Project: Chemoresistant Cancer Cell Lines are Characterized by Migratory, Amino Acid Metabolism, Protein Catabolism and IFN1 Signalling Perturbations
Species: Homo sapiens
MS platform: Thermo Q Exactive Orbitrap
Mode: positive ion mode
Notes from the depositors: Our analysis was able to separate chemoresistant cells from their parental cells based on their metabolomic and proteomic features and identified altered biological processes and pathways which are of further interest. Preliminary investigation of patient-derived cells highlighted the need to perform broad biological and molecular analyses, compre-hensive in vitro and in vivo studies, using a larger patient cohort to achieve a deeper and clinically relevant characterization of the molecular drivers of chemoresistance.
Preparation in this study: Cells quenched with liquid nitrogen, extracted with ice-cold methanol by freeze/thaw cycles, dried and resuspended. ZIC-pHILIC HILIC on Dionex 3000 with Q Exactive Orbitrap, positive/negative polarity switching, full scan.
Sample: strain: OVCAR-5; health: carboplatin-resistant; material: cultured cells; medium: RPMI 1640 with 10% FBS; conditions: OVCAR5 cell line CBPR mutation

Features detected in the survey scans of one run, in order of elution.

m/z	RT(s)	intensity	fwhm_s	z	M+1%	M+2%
275.9505	936	6.6e5	5	-	-	-
1000.7068	936	6.3e5	4	-	-	-
920.7706	937	3.2e6	5	-	-	-
1004.7525	937	2.9e6	6	-	-	-
858.7704	937	2.8e6	6	-	-	-
1110.7188	937	2.1e6	5	-	-	-
628.8057	937	2.1e6	6	-	-	-
942.7520	937	1.9e6	5	-	-	-
1026.7339	937	1.9e6	5	-	-	-
670.8225	937	1.8e6	7	-	-	-
1088.7373	937	1.8e6	6	-	-	-
1194.6971	937	1.6e6	5	-	-	-
1006.7503	937	1.4e6	5	-	-	-
712.7867	937	1.2e6	5	-	-	-
796.7699	937	1.2e6	4	-	-	-
829.7903	937	1.2e6	6	-	-	-
1028.7423	937	1.2e6	5	-	-	-
1172.7134	937	1.1e6	5	-	-	-
922.7701	937	1.0e6	7	-	-	-
1112.7204	937	1.0e6	7	-	-	-
566.8052	937	1.0e6	5	-	-	-
506.8037	937	8.6e5	4	-	-	-
650.7864	937	8.1e5	8	-	-	-
661.8263	937	8.0e5	4	-	-	-
546.8213	937	7.6e5	4	-	-	-
1196.6986	937	7.3e5	5	-	-	-
128.9457	938	2.5e6	10	-	-	-
840.7823	938	8.0e5	5	-	-	-
1090.7317	938	7.9e5	4	-	-	-
880.7509	938	6.4e5	4	-	-	-
347.9575	939	1.2e6	7	-	-	-
955.7641	939	1.1e6	5	-	-	-
745.8085	939	1.1e6	6	-	-	-
252.8445	939	9.3e5	6	-	-	-
944.7660	939	8.6e5	8	-	-	-
250.8468	939	7.5e5	5	-	-	-
703.8192	939	6.9e5	5	-	-	-
241.8810	939	6.2e5	10	-	-	-
98.3099	939	6.1e5	5	-	-	-
612.8725	940	1.2e6	38	-	-	-
349.9561	940	1.2e6	6	-	-	-
871.7816	940	1.2e6	6	-	-	-
802.8141	940	9.9e5	9	-	-	-
128.9899	940	8.2e5	10	-	-	-
217.9986	940	7.0e5	30	-	-	-
380.9264	940	6.4e5	24	-	-	-
997.7520	940	5.5e5	5	-	-	-
189.1793	940	5.3e5	8	-	-	-
1198.7435	941	2.7e6	30	1	20	-
843.3039	941	1.3e6	9	-	-	-
739.8144	941	7.2e5	8	-	-	-
539.9154	941	6.5e5	10	-	-	-
707.8787	941	6.0e5	5	-	-	-
159.0764	942	2.0e6	11	-	-	-
297.9216	942	2.0e6	43	-	-	-
144.9927	942	1.4e6	15	-	-	-
443.9053	942	1.0e6	20	-	-	-
958.2823	942	9.2e5	6	-	-	-
415.2235	942	8.2e5	24	-	-	-
154.9468	942	2.1e6	34	-	-	-
643.8386	942	1.9e6	30	-	-	-
198.0851	942	1.1e6	11	-	-	-
331.9320	942	1.1e6	9	-	-	-
373.7338	942	9.5e5	38	-	-	-
243.8793	942	8.5e5	12	-	-	-
970.7747	942	8.3e5	17	-	-	-
156.9848	942	8.3e5	21	-	-	-
706.8409	942	7.4e5	10	-	-	-
159.9959	942	7.0e5	15	-	-	-
614.8102	943	2.6e6	34	-	-	-
999.7759	943	1.8e6	25	-	-	-
528.8885	943	1.7e6	38	-	-	-
1041.7674	943	1.4e6	24	-	-	-
833.7849	943	1.3e6	9	-	-	-
928.7563	943	1.3e6	29	-	-	-
718.8334	943	1.2e6	10	-	-	-
927.7862	943	1.0e6	15	-	-	-
276.9147	943	9.1e5	41	-	-	-
447.8500	943	9.1e5	34	-	-	-
1209.7320	943	6.1e5	6	-	-	-
610.8133	943	5.9e5	18	-	-	-
729.8613	943	5.5e5	5	-	-	-
128.9166	944	1.1e6	35	-	-	-
170.9502	944	1.0e6	26	-	-	-
98.3098	944	8.0e5	9	-	-	-
160.1809	944	7.9e5	20	-	-	-
488.8699	944	7.2e5	40	-	-	-
1273.7051	944	6.7e5	16	-	-	-
199.0439	944	6.2e5	8	-	-	-
128.9370	945	2.5e6	18	-	-	-
404.2326	945	1.8e6	23	-	-	-
1189.7235	945	1.7e6	23	-	-	-
874.8037	945	1.1e6	7	-	-	-
144.9641	945	1.1e6	14	-	-	-
696.8161	945	1.1e6	10	-	-	-
88.9790	945	9.6e5	8	-	-	-
832.8149	945	7.0e5	6	-	-	-
106.0499	945	6.5e5	13	-	-	-
146.9594	945	6.0e5	7	-	-	-
168.9217	945	5.7e5	6	-	-	-
